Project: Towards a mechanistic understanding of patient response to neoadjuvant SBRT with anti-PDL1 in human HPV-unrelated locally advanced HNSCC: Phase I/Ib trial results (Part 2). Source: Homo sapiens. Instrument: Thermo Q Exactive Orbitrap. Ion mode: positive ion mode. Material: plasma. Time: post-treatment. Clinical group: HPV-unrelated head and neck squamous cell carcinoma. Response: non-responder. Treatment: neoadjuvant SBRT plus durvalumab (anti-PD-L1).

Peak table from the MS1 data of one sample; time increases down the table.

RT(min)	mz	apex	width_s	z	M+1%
3.86	173.030	1.8e5	10	-	-
3.86	326.880	1.7e5	12	-	-
3.86	529.004	1.6e5	5	-	-
3.86	228.013	1.5e5	11	-	-
3.86	487.978	1.4e5	4	-	-
3.86	102.066	1.3e5	7	-	-
3.86	341.923	1.1e5	3	-	-
3.86	119.523	1.1e5	3	-	-
3.86	219.499	1.2e5	3	-	-
3.86	329.030	1.1e5	6	-	-
3.87	108.517	1.2e5	5	-	-
3.87	125.038	7.4e4	4	-	-
3.88	184.018	3.0e5	6	-	-
3.88	193.504	2.6e5	14	-	-
3.88	323.884	2.6e5	5	-	-
3.88	112.522	2.5e5	5	-	-
3.88	286.906	2.0e5	3	-	-
3.88	244.000	2.0e5	8	-	-
3.88	324.883	1.9e5	6	-	-
3.88	194.096	1.6e5	6	-	-
3.88	520.956	1.3e5	6	-	-
3.88	325.881	1.2e5	5	-	-
3.88	193.006	1.2e5	18	-	-
3.88	138.541	1.1e5	4	-	-
3.88	316.927	8.3e4	2	-	-
3.88	346.850	6.8e4	2	-	-
3.88	113.020	1.1e5	2	-	-
3.88	148.986	8.6e4	3	-	-
3.89	72.937	2.1e5	3	-	-
3.89	92.006	1.1e5	4	-	-
3.89	314.853	7.8e4	4	-	-
3.90	203.971	2.1e5	10	-	-
3.90	185.115	6.7e4	2	-	-
3.90	208.020	1.8e5	6	-	-
3.91	243.002	3.0e5	8	-	-
3.91	241.001	2.2e5	9	-	-
3.91	487.963	1.7e5	8	-	-
3.91	517.958	1.2e5	17	-	-
3.91	337.014	8.0e4	4	-	-
3.91	349.018	7.3e4	3	-	-
3.91	129.536	3.3e5	1	-	-
3.91	311.856	2.1e5	13	-	-
3.91	151.950	2.1e5	12	-	-
3.91	305.017	2.0e5	9	-	-
3.91	241.883	1.9e5	9	-	-
3.91	184.010	1.9e5	9	-	-
3.91	129.524	1.6e5	5	-	-
3.91	130.035	1.6e5	3	-	-
3.91	94.547	1.2e5	4	-	-
3.91	328.877	1.2e5	8	-	-
3.91	115.979	1.1e5	7	-	-
3.91	125.956	1.0e5	6	-	-
3.91	159.983	7.4e4	4	-	-
3.91	355.011	7.4e4	3	-	-
3.92	197.037	1.9e5	8	-	-
3.92	244.997	1.7e5	9	-	-
3.92	327.932	8.4e4	3	-	-
3.92	105.520	1.5e5	10	-	-
3.92	189.489	9.3e4	4	-	-
3.93	107.517	1.3e5	11	-	-
3.93	104.008	1.1e5	2	-	-
3.93	479.986	1.0e5	3	-	-
3.94	72.937	2.7e5	2	-	-
3.94	169.006	1.4e5	11	-	-
3.94	87.004	1.2e5	15	-	-
3.94	119.957	1.2e5	15	-	-
3.94	77.001	8.6e4	6	-	-
3.94	113.071	7.7e4	4	-	-
3.95	96.961	3.2e5	6	-	-
3.95	142.984	3.1e5	10	-	-
3.95	290.886	3.1e5	12	-	-
3.95	125.972	2.9e5	24	-	-
3.95	280.915	2.8e5	4	-	-
3.95	139.963	2.6e5	12	-	-
3.95	329.918	2.6e5	10	-	-
3.95	442.970	2.0e5	11	-	-
3.95	311.970	1.8e5	4	-	-
3.95	168.484	1.7e5	14	-	-
3.95	336.909	1.7e5	10	-	-
3.95	332.917	1.5e5	1	-	-
3.95	92.006	1.5e5	3	-	-
3.95	168.994	1.3e5	9	-	-
3.95	162.994	1.2e5	11	-	-
3.95	89.002	1.2e5	9	-	-
3.95	242.022	1.0e5	10	-	-
3.95	150.992	7.4e4	3	-	-
3.95	127.967	3.0e5	18	-	-
3.95	81.520	2.8e5	9	-	-
3.95	326.920	2.5e5	7	-	-
3.95	484.964	1.2e5	11	-	-
3.95	147.984	9.9e4	3	-	-
3.96	119.025	3.3e5	8	-	-
3.96	173.956	3.1e5	10	-	-
3.96	222.016	2.7e5	10	-	-
3.96	161.494	2.6e5	6	2	35
3.96	197.001	2.5e5	15	-	-
3.96	126.955	2.3e5	17	-	-
3.96	322.883	2.2e5	12	-	-
3.96	277.859	1.2e5	8	-	-
3.96	313.853	1.2e5	10	-	-
3.96	341.923	1.2e5	7	-	-
3.96	85.067	1.1e5	2	-	-
3.96	109.516	1.1e5	3	-	-
3.96	100.932	1.0e5	3	-	-
3.96	148.986	7.5e4	2	-	-
3.96	133.033	3.5e5	4	-	-
3.96	183.985	3.5e5	11	-	-
3.96	135.992	3.0e5	13	-	-
3.96	308.857	2.8e5	9	-	-
3.96	129.959	2.1e5	11	-	-
3.96	119.523	2.1e5	7	-	-
3.96	313.928	2.1e5	12	-	-
3.96	133.927	2.0e5	12	-	-
3.96	332.910	1.9e5	3	-	-
3.96	234.956	1.8e5	17	-	-
3.96	70.991	1.5e5	6	-	-
3.96	223.014	1.5e5	9	-	-
3.96	122.964	1.3e5	5	-	-
3.96	73.532	1.3e5	9	-	-
3.96	285.893	1.3e5	3	-	-
3.96	190.967	1.2e5	13	-	-
3.96	254.915	1.2e5	5	-	-
3.96	178.026	1.1e5	6	-	-
3.96	166.954	8.3e4	3	-	-
3.96	114.961	8.0e4	2	-	-
3.97	327.918	1.7e5	7	-	-
3.97	175.492	2.5e5	9	-	-
3.97	120.015	1.2e5	2	-	-
3.97	197.013	8.0e4	11	-	-
3.98	98.016	2.0e5	9	-	-
3.98	96.011	8.7e4	5	-	-
3.98	130.035	4.9e4	3	-	-
3.99	153.011	2.6e5	12	-	-
3.99	127.972	1.8e5	13	-	-
3.99	243.497	1.2e5	7	-	-
3.99	125.956	9.3e4	3	-	-
3.99	317.889	8.7e4	2	-	-
4.00	96.961	3.4e5	9	-	-
4.00	72.937	3.1e5	7	-	-
4.00	299.912	2.3e5	12	-	-
4.00	169.002	2.2e5	17	-	-
4.00	91.008	2.1e5	5	-	-
4.00	169.997	2.0e5	16	-	-
4.00	310.855	1.9e5	9	-	-
4.00	202.509	1.3e5	16	-	-
4.00	316.891	1.2e5	9	-	-
4.00	142.959	1.1e5	11	-	-
4.00	112.956	9.4e4	12	-	-
4.00	479.986	8.4e4	4	-	-
4.00	96.972	8.4e4	2	-	-
4.00	113.007	8.3e4	4	-	-
4.00	141.951	1.3e5	7	-	-
4.00	212.011	1.2e5	8	-	-
4.00	490.997	9.9e4	14	-	-
4.00	567.114	7.0e4	3	-	-
4.01	247.943	1.8e5	15	-	-
4.01	287.979	1.5e5	10	-	-
4.01	193.999	1.3e5	14	-	-
4.01	151.996	1.3e5	10	-	-
4.02	79.042	1.1e5	20	-	-
4.02	183.982	9.5e4	3	-	-
4.02	109.989	1.1e5	13	-	-
4.02	92.006	9.8e4	2	-	-
4.02	173.953	7.0e4	2	-	-
4.02	101.011	6.6e4	9	-	-
4.03	289.889	1.6e5	16	-	-
4.03	302.920	8.1e4	3	-	-
4.03	219.499	7.1e4	2	-	-
4.03	102.535	1.3e5	12	-	-
4.03	348.014	1.1e5	11	-	-
4.03	124.977	9.4e4	11	-	-
4.03	275.938	9.2e4	8	-	-
4.03	166.476	7.3e4	5	-	-
4.04	304.891	3.0e5	13	-	-
4.04	70.492	2.1e5	7	-	-
4.04	145.035	2.1e5	22	-	-
4.04	201.991	1.9e5	14	-	-
4.04	193.989	1.9e5	13	-	-
4.04	117.024	1.4e5	6	-	-
4.04	225.987	1.4e5	13	-	-
4.04	188.512	1.2e5	7	-	-
4.04	184.485	1.0e5	8	-	-
4.04	184.961	8.6e4	16	-	-
4.04	177.087	8.4e4	8	-	-
4.04	519.956	7.8e4	4	-	-
4.04	246.995	6.3e4	2	-	-
4.04	131.022	1.2e5	7	-	-
4.04	172.990	1.1e5	7	-	-
4.04	267.901	1.0e5	13	-	-
4.05	138.480	2.2e5	14	-	-
4.05	121.023	1.8e5	2	-	-
4.05	167.991	1.2e5	4	-	-
4.05	357.008	7.5e4	4	-	-
4.05	159.963	7.1e4	7	-	-
4.05	245.495	7.0e4	8	-	-
4.05	170.980	1.1e5	11	-	-
4.05	125.956	8.8e4	4	-	-
4.05	129.951	8.0e4	17	-	-
4.05	115.979	6.6e4	2	-	-
4.05	113.020	6.6e4	3	-	-
4.05	86.096	6.2e4	3	-	-
4.06	294.862	2.6e5	14	-	-
4.06	276.896	1.7e5	14	-	-
4.06	205.045	1.3e5	14	-	-
4.06	315.929	1.1e5	10	-	-
4.06	217.954	1.1e5	14	-	-
4.06	165.994	1.0e5	13	-	-
4.06	243.497	9.1e4	4	-	-
4.06	138.980	8.0e4	3	-	-
4.06	178.009	6.6e4	5	-	-
4.06	100.932	6.5e4	3	-	-
4.06	326.937	1.4e5	21	-	-
4.06	378.041	1.1e5	8	-	-
4.06	192.990	9.5e4	15	-	-
4.06	302.920	8.5e4	6	-	-
4.06	404.816	7.5e4	4	-	-
4.06	113.007	6.6e4	7	-	-
4.06	142.123	5.7e4	3	-	-
4.07	147.970	2.3e5	3	-	-
4.07	184.933	6.3e4	6	-	-
4.08	163.998	1.0e5	14	-	-
4.08	120.025	7.7e4	2	-	-
4.08	303.900	6.3e4	4	-	-
4.08	105.016	5.8e4	3	-	-
4.08	224.076	2.7e5	14	-	-
4.08	175.012	6.9e4	14	-	-
4.09	307.889	1.6e5	16	-	-
4.09	306.891	1.4e5	14	-	-
4.09	91.507	1.4e5	5	-	-
4.09	238.462	6.4e4	7	-	-
4.10	125.964	2.1e5	27	-	-
4.10	329.030	6.6e4	13	-	-
4.10	99.531	7.1e4	6	-	-
4.10	164.001	6.2e4	3	-	-
4.11	210.024	3.3e5	15	-	-
4.11	185.115	1.2e5	19	-	-
4.11	277.965	6.7e4	5	-	-
4.11	156.966	1.5e5	24	-	-
4.11	297.861	1.1e5	15	-	-
4.11	94.547	4.9e4	2	-	-
4.12	325.881	9.2e4	15	-	-
4.12	159.964	8.6e4	7	-	-
4.12	241.998	8.1e4	8	-	-
4.12	209.946	6.0e4	8	-	-
4.12	258.886	5.7e4	2	-	-
4.12	297.897	5.1e4	3	-	-
4.12	175.511	1.6e5	21	-	-
4.12	188.997	1.5e5	10	-	-
4.12	295.896	1.4e5	10	-	-
4.12	204.024	1.4e5	14	-	-
4.12	230.982	7.9e4	15	-	-
4.12	332.916	7.8e4	13	-	-
4.12	181.996	7.3e4	7	-	-
4.12	105.963	5.7e4	4	-	-
4.12	180.034	5.2e4	8	-	-
4.12	210.009	4.8e4	3	-	-
4.12	303.919	4.4e4	3	-	-
4.13	191.993	8.0e4	13	-	-
4.13	244.997	6.5e4	6	-	-
4.13	190.050	6.3e4	11	-	-
4.13	316.927	6.2e4	12	-	-
4.13	166.980	5.6e4	2	-	-
4.13	285.868	4.7e4	2	-	-
4.13	247.467	6.8e4	4	-	-
4.14	197.992	2.7e5	17	-	-
4.14	162.002	1.3e5	13	-	-
4.14	303.883	8.2e4	13	-	-
4.14	298.859	5.4e4	3	-	-
4.15	161.003	1.3e5	17	-	-
4.15	120.025	1.3e5	3	-	-
4.15	278.897	7.0e4	14	-	-
4.15	121.971	5.9e4	15	-	-
4.15	142.123	5.3e4	5	-	-
4.15	354.041	5.3e4	3	-	-
4.15	214.003	1.7e5	21	-	-
4.15	189.997	1.2e5	13	-	-
4.15	305.919	6.9e4	4	-	-
4.15	191.956	5.7e4	16	-	-
4.15	138.980	5.4e4	7	-	-
4.15	198.007	4.9e4	2	-	-
4.15	164.006	4.3e4	6	-	-
4.16	189.959	2.1e5	15	-	-
4.16	164.995	1.1e5	16	-	-
4.16	217.998	8.5e4	14	-	-
4.16	159.006	6.5e4	11	-	-
4.16	236.938	6.9e4	16	-	-
4.16	149.966	5.8e4	12	-	-
4.16	130.050	5.3e4	4	-	-
4.16	314.854	5.0e4	6	-	-
4.17	356.009	1.0e5	27	-	-
4.17	306.916	6.4e4	10	-	-
4.17	181.033	4.6e4	5	-	-
4.17	224.039	4.0e4	2	-	-
4.18	156.981	9.5e4	15	-	-
4.18	159.965	6.1e4	7	-	-
4.18	167.991	5.7e4	3	-	-
4.18	243.497	5.5e4	6	-	-
4.18	101.011	3.4e4	3	-	-
4.19	90.008	1.4e5	5	-	-
4.19	146.961	4.3e4	17	-	-
4.20	355.011	1.6e5	15	-	-
4.20	203.994	9.9e4	22	-	-
4.20	164.001	6.0e4	8	-	-
4.20	108.961	5.4e4	4	-	-
4.20	305.919	5.2e4	17	-	-
4.20	199.180	3.6e4	8	-	-
4.21	187.981	5.1e4	4	-	-
4.21	121.023	5.0e4	4	-	-
4.21	298.859	4.3e4	2	-	-
4.22	149.060	4.3e4	3	-	-
4.22	127.074	3.9e4	4	-	-
4.23	100.014	1.3e5	2	-	-
4.23	101.011	6.7e4	4	-	-
4.23	142.962	5.3e4	4	-	-
4.23	128.971	3.6e4	14	-	-
4.23	359.007	6.5e4	15	-	-
4.23	290.912	5.7e4	4	-	-
4.23	204.989	4.8e4	14	-	-
4.23	310.022	4.4e4	14	-	-
4.23	181.993	4.0e4	5	-	-
4.23	118.065	3.5e4	10	-	-
4.24	210.009	3.5e4	3	-	-
4.26	224.128	4.1e4	6	-	-
4.26	117.935	2.9e4	2	-	-
4.26	169.086	2.8e4	2	-	-
4.26	84.057	1.3e5	5	-	-
4.26	138.055	3.0e4	3	-	-
4.27	357.008	7.0e4	15	-	-
4.27	140.082	4.3e4	5	-	-
4.27	113.007	4.1e4	3	-	-
4.27	244.997	4.3e4	4	-	-
4.27	481.981	3.7e4	3	-	-
4.28	101.010	5.7e4	18	-	-
4.28	127.075	3.9e4	2	-	-
4.30	92.503	4.4e4	2	-	-
4.30	236.956	8.6e4	21	-	-
4.30	90.008	7.6e4	7	-	-
4.30	127.074	4.5e4	3	-	-
4.30	177.087	4.0e4	9	-	-
4.30	164.002	3.8e4	3	-	-
4.30	142.123	3.5e4	5	-	-
4.30	228.232	3.2e4	6	-	-
4.31	202.996	3.4e4	6	-	-
4.32	292.913	3.3e4	2	-	-
4.32	210.009	3.2e4	3	-	-
4.32	72.044	3.2e4	4	-	-
4.32	351.020	3.5e4	9	-	-
4.34	322.884	4.2e4	4	-	-
4.34	187.931	3.9e4	12	-	-
4.34	382.988	3.5e4	4	-	-
4.34	135.102	3.4e4	2	-	-
4.35	81.053	2.8e4	4	-	-
4.36	171.138	2.5e4	4	-	-
4.37	129.979	3.8e4	36	-	-
4.37	290.912	3.7e4	8	-	-
4.37	117.965	3.2e4	7	-	-
4.37	92.503	3.2e4	4	-	-
4.38	140.082	4.7e4	32	-	-
4.38	182.012	3.0e4	3	-	-
4.39	369.351	3.3e4	2	-	-
4.39	185.007	2.8e4	2	-	-
4.39	185.154	2.6e4	4	-	-
4.39	133.033	2.5e4	4	-	-
4.42	113.107	2.7e4	4	-	-
4.42	217.954	2.7e4	4	-	-
4.43	110.522	3.2e5	4	-	-
4.43	192.990	3.5e4	4	-	-
4.43	127.039	2.9e4	4	-	-
4.43	142.086	2.8e4	18	-	-
4.43	159.962	2.8e4	14	-	-
4.43	173.030	2.5e4	3	-	-
4.43	225.987	2.4e4	3	-	-
4.44	127.087	2.6e4	8	-	-
4.45	371.997	3.2e4	5	-	-
4.45	249.943	3.1e4	9	-	-
4.45	125.060	2.8e4	4	-	-
4.46	190.050	3.3e4	5	-	-
4.46	124.039	2.9e4	4	-	-
4.46	151.075	2.3e4	3	-	-
4.46	136.022	2.3e4	2	-	-
4.46	81.053	2.2e4	3	-	-
4.47	86.084	3.6e4	18	-	-
4.47	195.962	2.4e4	4	-	-
4.48	382.989	3.3e4	10	-	-
4.48	72.044	3.2e4	14	-	-
4.48	117.965	2.9e4	7	-	-
4.48	121.971	2.7e4	4	-	-
4.48	127.039	2.6e4	2	-	-
4.48	215.010	2.6e4	3	-	-
4.48	97.065	2.4e4	4	-	-
4.49	132.102	2.8e4	5	-	-
4.49	97.040	2.5e4	3	-	-
4.50	110.522	1.9e5	3	-	-
4.51	169.960	3.0e4	3	-	-
4.52	100.014	1.4e5	16	-	-
4.52	138.055	3.2e4	4	-	-
4.52	159.965	3.2e4	2	-	-
4.52	310.021	3.1e4	5	-	-
4.52	185.154	3.1e4	18	-	-
4.53	99.014	1.5e5	5	-	-
